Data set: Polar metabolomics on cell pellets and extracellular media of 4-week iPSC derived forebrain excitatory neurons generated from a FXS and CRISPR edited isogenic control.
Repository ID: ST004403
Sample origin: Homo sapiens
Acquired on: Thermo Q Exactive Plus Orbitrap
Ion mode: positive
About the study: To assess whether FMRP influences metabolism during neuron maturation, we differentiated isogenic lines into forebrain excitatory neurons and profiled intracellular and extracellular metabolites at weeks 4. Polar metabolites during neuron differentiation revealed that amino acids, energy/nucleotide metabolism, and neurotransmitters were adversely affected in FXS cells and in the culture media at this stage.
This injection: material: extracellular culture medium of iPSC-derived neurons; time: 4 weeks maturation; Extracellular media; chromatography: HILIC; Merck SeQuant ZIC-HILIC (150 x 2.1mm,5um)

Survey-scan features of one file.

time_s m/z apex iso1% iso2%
638 294.962 3.9e4 - -
640 262.898 6.3e4 - -
640 212.087 5.3e4 - -
640 234.149 4.8e4 - -
640 120.102 4.2e4 - -
640 149.096 4.1e4 - -
640 113.104 3.9e4 - -
640 171.077 3.8e4 - -
640 230.175 3.7e4 - -
640 150.078 3.4e4 - -
641 194.085 3.3e5 - -
641 284.197 2.9e5 - -
641 398.937 1.1e5 - -
641 388.181 9.6e4 - -
641 180.894 8.5e4 - -
641 274.032 7.9e4 - -
641 337.179 6.5e4 - -
641 170.081 5.2e4 - -
641 173.165 4.5e4 - -
643 420.918 1.0e5 - -
643 302.064 7.5e4 - -
643 237.164 7.2e4 - -
643 215.094 6.7e4 - -
643 281.920 4.8e4 - -
643 264.884 4.3e4 - -
643 87.045 4.1e4 - -
643 111.044 3.7e4 - -
643 105.034 3.5e4 - -
644 104.107 7.2e5 - -
644 260.001 8.1e4 - -
644 613.159 6.1e4 - -
644 150.055 4.9e4 - -
644 166.123 4.6e4 - -
644 258.243 4.5e4 - -
644 105.070 4.5e4 - -
644 311.269 4.2e4 - -
644 214.217 3.6e4 - -
646 213.094 7.3e4 - -
646 276.964 6.8e4 - -
646 398.232 4.9e4 - -
646 121.084 4.0e4 - -
646 83.050 4.0e4 - -
646 189.123 4.0e4 - -
646 150.066 3.3e4 - -
647 189.091 2.0e5 - -
647 309.040 1.6e5 - -
647 212.106 9.9e4 - -
647 220.916 7.3e4 - -
647 188.128 7.2e4 - -
647 252.977 6.9e4 - -
647 391.958 5.9e4 - -
647 168.069 5.1e4 - -
647 191.180 4.3e4 - -
647 200.165 4.2e4 - -
647 295.205 4.1e4 - -
647 192.175 3.8e4 - -
647 215.103 2.8e4 - -
648 202.997 1.5e5 - -
648 133.028 7.1e4 - -
648 218.975 5.7e4 - -
648 167.090 5.5e4 - -
648 173.092 5.1e4 - -
648 292.942 4.9e4 - -
648 181.988 4.7e4 - -
648 195.138 4.4e4 - -
648 212.082 3.9e4 - -
648 136.112 3.8e4 - -
648 98.985 3.0e4 - -
650 164.128 1.9e5 - -
650 137.983 1.3e5 - -
650 470.881 5.6e4 - -
650 548.938 5.5e4 - -
650 258.110 5.5e4 - -
650 396.914 5.4e4 - -
650 240.142 5.4e4 - -
650 345.087 4.9e4 - -
650 254.175 4.8e4 - -
650 132.056 4.5e4 - -
650 192.138 4.3e4 - -
650 293.098 3.9e4 - -
650 126.103 3.1e4 - -
651 131.086 2.2e5 - -
651 214.099 1.1e5 - -
651 212.085 9.1e4 - -
651 313.176 5.0e4 - -
651 97.065 4.5e4 - -
651 211.108 3.6e4 - -
653 405.913 1.3e5 - -
653 158.913 1.1e5 - -
653 257.153 8.0e4 - -
653 401.869 7.0e4 - -
653 301.938 6.4e4 - -
653 168.102 6.1e4 - -
653 379.897 4.9e4 - -
653 178.108 4.6e4 - -
653 222.105 4.3e4 - -
653 129.055 3.7e4 - -
653 389.345 3.2e4 - -
654 142.939 5.6e5 - -
654 262.888 4.5e5 - -
654 183.965 3.1e5 - -
654 166.015 3.0e5 - -
654 285.964 2.7e5 - -
654 244.024 1.7e5 - -
654 140.038 1.2e5 - -
654 278.862 1.2e5 - -
654 382.837 1.1e5 - -
654 428.989 1.1e5 - -
654 525.863 5.3e4 - -
654 340.268 5.0e4 - -
654 358.233 4.4e4 - -
654 110.097 4.0e4 - -
654 190.144 3.8e4 - -
654 150.027 3.8e4 - -
654 117.091 3.2e4 - -
656 144.982 6.9e5 - -
656 224.979 1.5e5 - -
656 429.279 5.6e4 - -
656 284.961 4.9e4 - -
656 286.958 4.8e4 - -
656 170.129 3.1e4 - -
657 146.980 3.4e5 - -
657 280.169 1.5e5 - -
657 284.870 5.9e4 - -
657 240.957 5.6e4 - -
657 172.112 5.5e4 - -
657 176.092 4.6e4 - -
659 164.921 3.7e5 - -
659 180.894 8.3e4 - -
659 262.897 7.7e4 - -
659 223.945 7.2e4 - -
659 204.913 6.7e4 - -
659 303.912 4.7e4 - -
659 251.096 4.6e4 - -
659 270.148 4.6e4 - -
659 209.165 3.9e4 - -
659 164.107 3.7e4 - -
659 108.045 3.1e4 - -
659 192.102 3.1e4 - -
660 267.107 6.3e4 - -
660 162.097 5.8e4 - -
660 314.269 5.7e4 - -
660 281.164 5.6e4 - -
660 284.879 5.4e4 - -
660 117.139 4.7e4 - -
660 200.237 4.7e4 - -
660 142.142 4.6e4 - -
660 144.077 4.2e4 - -
660 71.069 4.0e4 - -
660 194.154 3.9e4 - -
660 145.986 3.8e4 - -
661 236.998 6.9e4 - -
661 132.056 4.9e4 - -
661 174.149 4.5e4 - -
661 272.185 4.3e4 - -
661 123.075 4.3e4 - -
661 143.118 4.3e4 - -
661 191.139 4.1e4 - -
661 113.060 4.1e4 - -
661 398.233 4.0e4 - -
663 201.160 5.8e4 - -
663 168.066 5.0e4 - -
663 88.079 4.2e4 - -
663 216.123 3.8e4 - -
663 133.076 3.7e4 - -
663 107.086 3.5e4 - -
664 104.071 5.3e5 - -
664 188.176 4.1e4 - -
664 301.932 2.8e4 - -
666 139.018 6.7e5 - -
666 124.041 1.7e5 - -
666 220.206 3.4e4 - -
667 198.128 5.7e4 - -
667 136.112 4.5e4 - -
667 186.222 3.6e4 - -
667 126.103 3.3e4 - -
669 192.175 4.8e4 - -
669 209.190 4.3e4 - -
669 137.065 4.0e4 - -
669 173.092 3.9e4 - -
669 191.180 3.7e4 - -
669 150.055 3.6e4 - -
669 178.086 3.5e4 - -
669 279.102 3.4e4 - -
669 239.106 3.4e4 - -
670 244.033 4.1e4 - -
672 142.948 4.9e5 - -
672 178.059 2.7e5 - -
672 161.092 4.1e4 - -
672 354.036 3.4e4 - -
672 234.149 3.3e4 - -
673 164.930 3.9e5 - -
673 220.925 2.3e5 - -
673 262.907 1.1e5 - -
673 114.105 5.0e4 - -
673 212.085 4.5e4 - -
673 300.892 4.5e4 - -
673 340.884 4.3e4 - -
673 145.934 3.9e4 - -
673 153.091 3.6e4 - -
673 126.078 3.6e4 - -
673 183.113 3.4e4 - -
675 194.154 3.9e4 - -
675 261.952 3.6e4 - -
676 189.160 2.0e5 - -
676 265.139 1.9e5 - -
676 222.921 9.0e4 - -
676 200.041 7.0e4 - -
676 204.923 5.5e4 - -
676 200.165 3.9e4 - -
676 182.118 3.5e4 - -
676 209.154 3.5e4 - -
677 217.950 9.5e4 - -
677 286.958 4.0e4 - -
677 180.138 3.4e4 - -
677 292.908 2.9e4 - -
679 223.955 1.4e5 - -
679 218.984 9.2e4 - -
679 170.081 4.0e4 - -
679 225.196 3.1e4 - -
679 135.081 3.0e4 - -
680 183.975 1.4e5 - -
680 180.904 1.0e5 - -
680 284.889 5.6e4 - -
680 241.180 5.0e4 - -
680 206.190 4.7e4 - -
680 235.181 3.9e4 - -
680 302.966 3.8e4 - -
680 96.064 3.5e4 - -
680 132.056 3.5e4 - -
680 203.184 3.4e4 - -
680 264.889 3.1e4 - -
680 117.091 3.1e4 - -
682 74.061 6.6e5 - -
682 203.007 2.3e5 - -
682 242.999 8.8e4 - -
682 303.921 5.0e4 - -
682 113.112 3.4e4 - -
682 115.076 2.9e4 - -
683 226.904 8.1e4 - -
683 205.004 3.6e4 - -
683 144.077 3.2e4 - -
685 185.165 4.8e4 - -
685 168.066 4.2e4 - -
685 274.910 3.6e4 - -
685 161.999 3.6e4 - -
685 219.989 3.0e4 - -
686 209.190 3.9e4 - -
686 133.101 3.5e4 - -
686 200.201 3.2e4 - -
688 239.932 6.1e4 - -
688 116.075 4.3e4 - -
688 254.175 3.9e4 - -
688 150.027 3.6e4 - -
688 167.118 3.6e4 - -
688 232.170 3.3e4 - -
688 149.096 3.0e4 - -
689 195.059 8.1e4 - -
689 297.020 6.6e4 - -
689 582.273 4.9e4 - -
689 311.269 3.5e4 - -
691 157.170 6.6e4 - -
691 354.206 6.1e4 - -
691 158.922 5.5e4 - -
691 160.181 5.3e4 - -
691 160.116 4.7e4 - -
691 164.107 4.2e4 - -
692 177.061 1.8e5 - -
692 177.087 1.3e5 - -
692 217.054 1.1e5 - -
692 110.097 4.3e4 - -
692 220.206 4.2e4 - -
692 275.038 3.9e4 - -
692 240.143 3.8e4 - -
692 142.142 3.5e4 - -
692 209.165 3.5e4 - -
692 209.154 3.1e4 - -
692 173.092 3.1e4 - -
693 70.066 6.2e5 - -
693 155.082 1.2e5 - -
693 196.093 6.7e4 - -
693 192.138 4.2e4 - -
693 398.265 4.1e4 - -
693 178.086 3.9e4 - -
693 344.185 3.8e4 - -
693 120.102 3.8e4 - -
693 121.102 3.0e4 - -
695 180.139 4.4e4 - -
695 313.176 4.3e4 - -
695 340.268 3.7e4 - -
695 118.075 3.3e4 - -
695 159.157 3.1e4 - -
695 250.892 3.0e4 - -
695 354.036 2.8e4 - -
696 235.052 5.5e4 - -
696 135.117 4.8e4 - -
696 284.207 3.6e4 - -
699 181.122 3.2e4 - -
701 182.118 4.2e4 - -
701 111.044 3.9e4 - -
701 358.233 3.0e4 - -
702 140.959 4.2e4 - -
702 200.165 4.1e4 - -
702 223.154 3.2e4 - -
702 126.075 3.0e4 - -
704 191.139 9.8e4 - -
704 192.102 4.1e4 - -
704 297.242 3.7e4 - -
704 301.932 3.3e4 - -
704 275.091 2.7e4 - -
704 452.881 2.7e4 - -
705 189.135 1.4e5 - -
705 78.956 7.1e4 - -
705 121.084 5.2e4 - -
706 302.966 3.6e4 - -
706 88.079 3.3e4 - -
706 188.107 3.0e4 - -
706 181.109 2.8e4 - -
708 161.129 1.0e5 - -
708 114.105 3.3e4 - -
708 160.902 3.2e4 - -
709 280.984 5.8e4 - -
709 226.180 3.6e4 - -
711 132.056 3.3e4 - -
712 94.046 7.6e4 - -
712 202.918 4.9e4 - -
712 241.180 4.0e4 - -
712 187.144 3.8e4 - -
712 232.170 3.2e4 - -
712 205.004 3.2e4 - -
712 96.064 3.2e4 - -
712 235.181 3.1e4 - -
714 135.067 6.1e4 - -
714 244.903 6.1e4 - -
714 200.128 4.8e4 - -
714 153.091 4.6e4 - -
714 279.102 4.4e4 - -
714 140.021 4.1e4 - -
714 165.113 3.9e4 - -
714 176.092 3.8e4 - -
715 85.040 7.2e4 - -
715 197.009 6.6e4 - -
715 177.113 6.1e4 - -
715 221.075 5.0e4 - -
715 157.989 4.6e4 - -
715 182.024 4.6e4 - -
715 87.045 4.6e4 - -
715 136.112 4.2e4 - -
715 112.040 3.9e4 - -
715 150.078 3.8e4 - -
717 125.082 3.3e5 - -
717 122.007 2.2e5 - -
717 105.034 4.1e4 - -
717 314.269 4.0e4 - -
717 202.886 3.7e4 - -
717 178.159 3.6e4 - -
717 168.066 3.0e4 - -
718 201.973 1.4e5 - -
718 136.950 7.6e4 - -
718 106.053 6.7e4 - -
718 203.956 5.8e4 - -
718 180.113 4.5e4 - -
718 193.123 4.3e4 - -
718 234.149 3.9e4 - -
718 158.986 3.8e4 - -
718 238.180 2.9e4 - -
718 133.101 2.7e4 - -
719 120.973 1.8e5 - -
719 137.984 1.5e5 - -
719 186.912 1.2e5 - -
719 135.081 4.6e4 - -
719 199.015 3.9e4 - -
719 186.124 3.8e4 - -
721 186.944 2.1e5 - -
721 202.922 1.1e5 - -
721 230.175 3.9e4 - -
721 365.207 3.0e4 - -
722 142.098 7.6e4 - -
722 165.077 4.9e4 - -
722 184.108 4.9e4 - -
722 708.511 4.2e4 - -
722 221.023 3.9e4 - -
722 212.033 3.8e4 - -
722 209.165 3.2e4 - -
724 97.077 6.5e5 - -
724 166.065 1.8e5 - -
724 150.103 8.5e4 - -
724 145.934 5.0e4 - -
724 309.227 4.3e4 - -
724 154.061 4.1e4 - -
724 126.078 3.6e4 - -
724 173.082 2.9e4 - -
725 150.091 5.6e4 - -
725 155.093 4.6e4 - -
725 173.165 4.1e4 - -
725 205.108 3.2e4 - -
727 242.907 9.9e4 - -
727 234.918 9.0e4 - -
727 226.937 8.1e4 - -
727 181.031 6.8e4 - -
